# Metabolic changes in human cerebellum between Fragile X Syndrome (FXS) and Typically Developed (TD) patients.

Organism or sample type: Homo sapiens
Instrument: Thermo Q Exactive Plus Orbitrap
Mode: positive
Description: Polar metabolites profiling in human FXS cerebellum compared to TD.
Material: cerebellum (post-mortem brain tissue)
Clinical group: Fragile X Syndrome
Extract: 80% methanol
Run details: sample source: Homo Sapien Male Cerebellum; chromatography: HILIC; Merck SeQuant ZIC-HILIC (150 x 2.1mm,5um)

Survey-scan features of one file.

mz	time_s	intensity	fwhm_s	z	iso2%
297.058	201	2.8e4	57	-	-
216.123	201	2.7e4	19	-	-
669.622	201	2.3e4	34	-	-
117.066	201	2.2e4	41	-	-
285.334	201	2.1e4	32	-	-
266.013	201	2.0e4	25	-	-
100.051	201	1.8e4	16	-	-
200.013	202	2.5e4	25	-	-
167.093	202	1.9e4	10	-	-
164.107	202	1.8e4	7	-	-
156.987	202	1.8e4	44	-	-
201.123	202	1.8e4	19	-	-
122.077	204	2.6e4	64	-	-
212.109	204	2.5e4	32	-	-
158.992	204	2.1e4	19	-	-
180.159	204	1.9e4	13	-	-
200.165	204	1.9e4	16	-	-
124.087	205	5.2e4	29	-	-
124.076	205	2.7e4	64	-	-
120.066	205	2.6e4	41	-	-
400.378	205	2.3e4	16	-	-
126.066	205	2.3e4	22	-	-
224.111	205	2.1e4	23	-	-
401.247	205	2.0e4	16	-	-
231.112	205	2.0e4	53	-	-
174.112	205	2.0e4	19	-	-
174.149	205	1.8e4	19	-	-
84.045	205	1.8e4	10	-	-
250.093	207	1.5e5	16	-	-
148.043	207	9.3e4	19	-	-
179.126	207	3.1e4	64	-	-
200.128	207	2.3e4	63	-	-
134.081	208	3.6e4	25	-	-
103.087	208	3.1e4	82	-	-
270.155	208	2.6e4	28	-	-
143.082	208	2.6e4	88	-	-
188.107	208	2.0e4	19	-	-
133.064	208	1.9e4	7	-	-
159.988	208	1.7e4	16	-	-
112.100	208	1.4e4	9	-	-
120.081	210	3.9e4	22	-	-
171.110	210	2.4e4	89	-	-
184.133	210	2.1e4	9	-	-
466.410	210	2.0e4	6	-	-
87.045	210	1.9e4	15	-	-
203.139	211	1.6e5	32	1	-
824.769	211	2.9e4	48	-	-
256.263	211	2.5e4	19	-	-
206.025	211	2.1e4	18	-	-
156.077	211	2.1e4	19	-	-
382.041	213	5.1e4	21	-	-
437.345	213	2.3e4	12	-	-
417.314	213	2.0e4	12	-	-
155.107	213	1.9e4	10	-	-
147.065	213	1.7e4	32	-	-
371.162	213	1.6e4	12	-	-
223.108	214	9.9e4	29	-	-
188.092	214	5.2e4	25	-	-
158.173	214	3.9e4	41	-	-
253.128	214	3.3e4	38	-	-
89.073	214	3.2e4	298	-	-
150.058	214	2.7e4	26	-	-
201.976	214	2.3e4	19	-	-
137.025	216	2.9e4	110	-	-
186.197	216	2.8e4	37	-	-
244.154	216	2.7e4	29	-	-
134.081	216	2.5e4	6	-	-
198.185	216	2.2e4	42	-	-
307.997	216	1.9e4	6	-	-
230.175	216	1.8e4	18	-	-
125.082	217	3.2e4	244	-	-
363.224	217	2.5e4	19	-	-
105.111	217	2.5e4	88	-	-
610.576	217	1.9e4	15	-	-
87.056	218	2.4e4	48	-	-
233.915	220	3.5e4	13	-	-
141.983	220	2.9e4	63	-	-
145.986	220	2.4e4	10	-	-
170.129	220	1.5e4	12	-	-
134.081	221	3.6e4	6	-	-
151.087	221	3.0e4	76	-	-
113.104	221	2.9e4	7	-	-
165.139	221	1.9e4	10	-	-
121.040	223	7.8e4	18	-	-
263.139	223	5.0e4	42	-	-
753.518	223	3.2e4	95	-	-
107.967	223	3.0e4	92	-	-
126.103	223	2.6e4	79	-	-
195.088	223	2.1e4	21	-	-
403.299	223	1.5e4	15	-	-
233.149	224	1.2e5	37	-	-
344.227	224	2.3e4	63	-	-
107.050	224	2.3e4	18	-	-
168.102	224	2.2e4	10	-	-
236.073	224	2.1e4	13	-	-
110.097	224	1.9e4	28	-	-
278.211	224	1.8e4	15	-	-
82.066	224	1.7e4	16	-	-
154.098	224	1.6e4	23	-	-
370.233	226	3.0e4	119	-	-
294.145	226	3.0e4	28	-	-
319.055	226	2.0e4	10	-	-
185.128	226	1.6e4	15	-	-
84.064	227	2.2e4	57	-	-
173.165	227	2.1e4	25	-	-
437.345	227	2.0e4	12	-	-
108.081	227	1.9e4	19	-	-
303.145	227	1.8e4	16	-	-
209.069	227	1.8e4	25	-	-
182.118	227	1.6e4	18	-	-
392.287	229	3.2e4	50	-	-
152.107	229	2.2e4	21	-	-
208.133	229	2.0e4	16	-	-
165.102	229	2.0e4	12	-	-
853.804	229	1.7e4	13	-	-
134.081	230	3.8e4	12	-	-
88.073	230	3.5e4	9	-	-
533.387	230	2.2e4	42	-	-
180.138	230	1.9e4	26	-	-
100.051	230	1.9e4	10	-	-
300.195	230	1.8e4	15	-	-
302.196	230	1.7e4	18	-	-
433.254	230	1.7e4	23	-	-
142.086	232	1.2e5	18	-	-
230.158	232	8.6e4	35	-	-
168.066	232	4.9e4	15	-	-
253.118	232	3.7e4	34	-	-
796.540	232	2.8e4	81	-	-
286.103	232	2.5e4	16	-	-
307.997	232	2.2e4	16	-	-
172.108	232	1.8e4	16	-	-
639.611	232	1.8e4	20	-	-
153.091	232	1.8e4	16	-	-
212.118	232	1.6e4	26	-	-
88.079	233	3.9e4	29	-	-
154.061	233	3.4e4	21	-	-
128.144	233	3.0e4	121	-	-
126.066	233	2.3e4	13	-	-
245.150	233	1.4e4	9	-	-
124.087	235	6.3e4	38	-	-
150.055	235	3.7e4	15	-	-
377.145	235	2.8e4	16	-	-
554.462	235	1.5e4	10	-	-
304.300	236	3.1e4	86	-	-
167.107	236	2.3e4	42	-	-
211.169	236	2.0e4	37	-	-
227.175	236	1.9e4	23	-	-
127.073	236	1.9e4	23	-	-
78.956	236	1.8e4	19	-	-
124.040	238	3.2e4	18	-	-
212.081	238	2.8e4	47	-	-
445.165	238	2.5e4	37	-	-
154.123	238	2.0e4	19	-	-
83.050	238	1.8e4	16	-	-
350.326	238	1.4e4	16	-	-
212.106	239	5.5e4	22	-	-
283.104	239	3.6e4	15	-	-
188.038	239	3.0e4	13	-	-
610.183	239	2.7e4	104	-	-
113.112	239	2.6e4	13	-	-
150.091	239	2.4e4	16	-	-
195.088	239	2.1e4	16	-	-
201.160	239	1.9e4	40	-	-
151.062	240	8.1e4	19	-	-
184.133	242	1.8e4	25	-	-
160.116	242	1.8e4	16	-	-
312.130	243	6.1e4	18	-	-
242.114	243	4.1e4	31	-	-
124.076	243	2.5e4	18	-	-
97.040	243	2.4e4	20	-	-
120.066	243	2.3e4	35	-	-
223.119	243	2.2e4	12	-	-
202.144	243	1.9e4	19	-	-
880.829	243	1.9e4	10	-	-
250.927	243	1.7e4	19	-	-
232.154	245	1.5e5	20	-	-
269.161	245	1.1e5	31	-	-
209.102	245	4.7e4	32	-	-
212.109	245	2.4e4	29	-	-
164.107	245	2.3e4	37	-	-
225.123	245	2.3e4	53	-	-
326.208	245	2.1e4	13	-	-
186.008	245	2.1e4	16	-	-
230.175	245	1.8e4	7	-	-
150.113	246	8.5e4	19	-	-
113.112	246	3.1e4	12	-	-
122.086	246	2.3e4	50	-	-
235.075	246	1.6e4	13	-	-
103.087	248	2.9e4	83	-	-
192.138	248	2.5e4	31	-	-
168.102	248	2.5e4	28	-	-
418.380	248	1.9e4	25	-	-
210.113	248	1.4e4	12	-	-
212.105	249	5.7e4	9	-	-
401.247	249	2.2e4	23	-	-
169.097	249	2.2e4	23	-	-
147.065	249	2.1e4	13	-	-
214.144	249	2.0e4	18	-	-
236.092	249	1.8e4	7	-	-
149.096	249	1.7e4	13	-	-
153.139	249	1.7e4	10	-	-
214.180	251	3.2e4	63	-	-
84.064	251	2.5e4	22	-	-
417.314	251	2.5e4	22	-	-
300.195	251	2.4e4	34	-	-
610.576	251	1.5e4	19	-	-
297.242	252	3.0e4	189	-	-
167.107	252	2.9e4	23	-	-
117.066	252	2.8e4	57	-	-
229.236	252	2.8e4	31	-	-
423.183	252	2.2e4	7	-	-
227.175	252	2.2e4	53	-	-
296.135	254	1.0e5	13	-	-
164.136	254	2.0e4	12	-	-
155.107	254	1.9e4	12	-	-
268.104	255	9.1e4	16	-	-
242.175	255	2.5e4	124	-	-
112.100	255	2.2e4	10	-	-
280.129	255	2.2e4	15	-	-
112.051	255	2.2e4	16	-	-
154.098	255	1.7e4	15	-	-
182.009	257	2.8e4	148	-	-
171.142	257	2.6e4	54	-	-
328.296	257	2.4e4	28	-	-
201.123	257	1.9e4	20	-	-
165.139	257	1.8e4	16	-	-
140.071	257	1.4e4	10	-	-
216.123	258	2.4e4	31	-	-
377.229	258	2.3e4	12	-	-
230.175	258	2.2e4	20	-	-
107.050	258	2.1e4	22	-	-
178.053	258	2.1e4	16	-	-
138.066	258	1.9e4	28	-	-
255.195	258	1.8e4	31	-	-
251.070	258	1.6e4	13	-	-
98.985	259	2.6e4	48	-	-
536.165	259	2.4e4	50	-	-
176.038	259	2.3e4	12	-	-
193.044	259	2.1e4	12	-	-
225.123	259	2.1e4	7	-	-
258.110	259	1.7e4	12	-	-
251.201	259	1.6e4	16	-	-
138.091	259	1.5e4	13	-	-
212.081	261	3.0e4	31	-	-
125.038	261	2.0e4	16	-	-
260.160	262	8.6e4	22	-	-
130.157	262	1.8e4	10	-	-
124.087	264	5.2e4	28	-	-
192.052	264	4.1e4	13	-	-
89.060	264	2.8e4	31	-	-
83.050	264	2.1e4	20	-	-
290.269	264	2.1e4	18	-	-
302.150	264	2.0e4	20	-	-
87.045	264	2.0e4	38	-	-
201.976	264	1.7e4	15	-	-
247.111	265	1.5e5	19	-	-
130.086	265	1.2e5	19	-	-
223.108	265	8.7e4	15	-	-
193.095	265	3.3e4	64	-	-
242.223	265	2.8e4	23	-	-
229.064	265	2.5e4	12	-	-
245.150	265	2.2e4	19	-	-
149.060	265	2.0e4	44	-	-
203.103	265	1.9e4	13	-	-
133.101	265	1.9e4	28	-	-
240.142	267	3.0e4	38	-	-
334.172	267	2.2e4	9	-	-
209.069	267	1.7e4	28	-	-
137.059	268	5.6e4	12	-	-
107.967	268	2.7e4	29	-	-
222.149	268	2.1e4	18	-	-
100.051	268	1.8e4	12	-	-
116.144	268	1.6e4	12	-	-
184.097	270	4.6e4	20	-	-
278.248	270	3.1e4	69	-	-
198.124	270	2.0e4	19	-	-
212.033	270	2.0e4	45	-	-
300.202	270	1.9e4	42	-	-
141.102	270	1.9e4	16	-	-
152.107	270	1.7e4	15	-	-
242.100	271	1.4e5	18	-	-
200.237	271	3.1e4	82	-	-
124.076	271	2.8e4	16	-	-
153.139	271	2.6e4	10	-	-
246.134	271	2.0e4	10	-	-
344.228	271	1.9e4	31	-	-
224.111	271	1.8e4	10	-	-
158.992	271	1.8e4	16	-	-
128.954	273	7.5e4	91	-	-
271.092	273	6.4e4	18	-	-
90.055	273	3.0e4	28	-	-
126.066	273	2.0e4	23	-	-
202.107	274	1.2e5	23	-	-
258.074	274	3.6e4	7	-	-
200.128	274	2.7e4	47	-	-
155.047	274	2.3e4	119	-	-
156.994	274	1.6e4	9	-	-
115.087	276	6.0e4	13	-	-
210.134	276	4.7e4	19	-	-
113.112	276	3.6e4	25	-	-
206.083	276	3.3e4	32	-	-
256.263	276	2.4e4	26	-	-
199.170	276	1.9e4	15	-	-
112.100	276	1.9e4	13	-	-
166.123	276	1.8e4	19	-	-
265.176	277	2.8e4	13	-	-
212.165	277	2.5e4	85	-	-
153.102	277	2.4e4	38	-	-
114.060	278	1.2e5	15	-	-
166.073	278	9.8e4	17	-	-
114.078	278	5.9e4	12	-	-
258.170	278	5.1e4	9	-	-
216.142	278	3.3e4	32	-	-
134.081	278	3.1e4	20	-	-
307.997	278	2.9e4	38	-	-
159.157	278	2.8e4	18	-	-
174.112	278	2.3e4	18	-	-
160.116	278	2.2e4	32	-	-
202.166	278	2.0e4	13	-	-
169.097	278	2.0e4	13	-	-
209.154	278	2.0e4	9	-	-
294.206	278	1.8e4	22	-	-
278.211	278	1.8e4	15	-	-
186.197	280	1.5e5	16	-	-
117.139	280	8.7e4	12	-	-
228.171	280	6.5e4	9	-	-
228.123	280	6.3e4	13	-	-
155.093	280	3.7e4	9	-	-
235.973	280	3.5e4	9	-	-
160.901	280	3.5e4	180	-	-
249.107	280	3.3e4	7	-	-
169.170	280	3.1e4	37	-	-
210.087	280	2.9e4	15	-	-
512.415	280	2.7e4	22	-	-
147.065	280	2.4e4	20	-	-
133.101	280	2.0e4	13	-	-
225.123	280	1.8e4	13	-	-
152.022	281	1.4e5	13	-	-
210.080	281	2.8e4	13	-	-
100.051	281	2.0e4	19	-	-
144.066	283	5.4e4	19	-	-
259.049	283	4.7e4	10	-	-
86.072	283	3.4e4	7	-	-
131.997	283	3.2e4	199	-	-
316.175	283	2.7e4	58	-	-
696.649	284	2.4e4	53	-	-
156.077	284	2.3e4	9	-	-
156.988	284	2.0e4	15	-	-
134.081	286	3.7e4	10	-	-
117.066	286	3.2e4	22	-	-
122.077	286	3.0e4	32	-	-
126.991	286	2.8e4	80	-	-
388.254	286	2.1e4	13	-	-
332.331	286	1.9e4	23	-	-
171.076	287	9.9e4	16	-	-
218.139	287	5.0e4	16	-	-
129.066	287	3.1e4	76	-	-
122.097	287	2.9e4	58	-	-
240.142	287	2.7e4	19	-	-
392.287	287	2.6e4	16	-	-
437.345	287	2.0e4	13	-	-
401.248	287	1.7e4	9	-	-
84.064	289	2.1e4	23	-	-
144.081	290	5.7e4	15	-	-
158.118	290	5.6e4	28	-	-
124.087	290	4.9e4	12	-	-
263.033	290	3.8e4	9	-	-
234.185	290	3.1e4	120	-	-
173.165	290	2.9e4	26	-	-
131.082	290	1.8e4	10	-	-
118.065	292	1.4e5	13	-	-
149.060	292	8.6e4	13	-	-
143.082	292	8.0e4	13	-	-
131.049	292	7.6e4	10	-	-
298.115	292	6.6e4	13	-	-
210.050	292	6.5e4	15	-	-
445.165	292	4.9e4	9	-	-
217.118	292	4.2e4	18	-	-
219.033	292	4.1e4	13	-	-
209.069	292	3.6e4	13	-	-
113.112	292	3.6e4	16	-	-
178.006	292	3.6e4	9	-	-
128.071	292	3.6e4	72	-	-
207.113	292	3.5e4	12	-	-
212.080	292	2.9e4	28	-	-
796.540	292	2.8e4	23	-	-
304.059	293	7.4e4	12	-	-
107.050	293	6.9e4	15	-	-
190.086	293	6.2e4	12	-	-
193.095	293	5.3e4	10	-	-
167.084	293	4.2e4	10	-	-
300.195	293	4.2e4	10	-	-
141.983	293	3.7e4	54	-	-
306.055	293	3.5e4	9	-	-
370.233	293	2.6e4	25	-	-
155.047	293	1.9e4	9	-	-
255.145	295	1.2e5	22	1	-
158.081	295	1.0e5	16	-	-
212.106	295	8.4e4	58	-	-
212.086	295	8.3e4	120	-	-
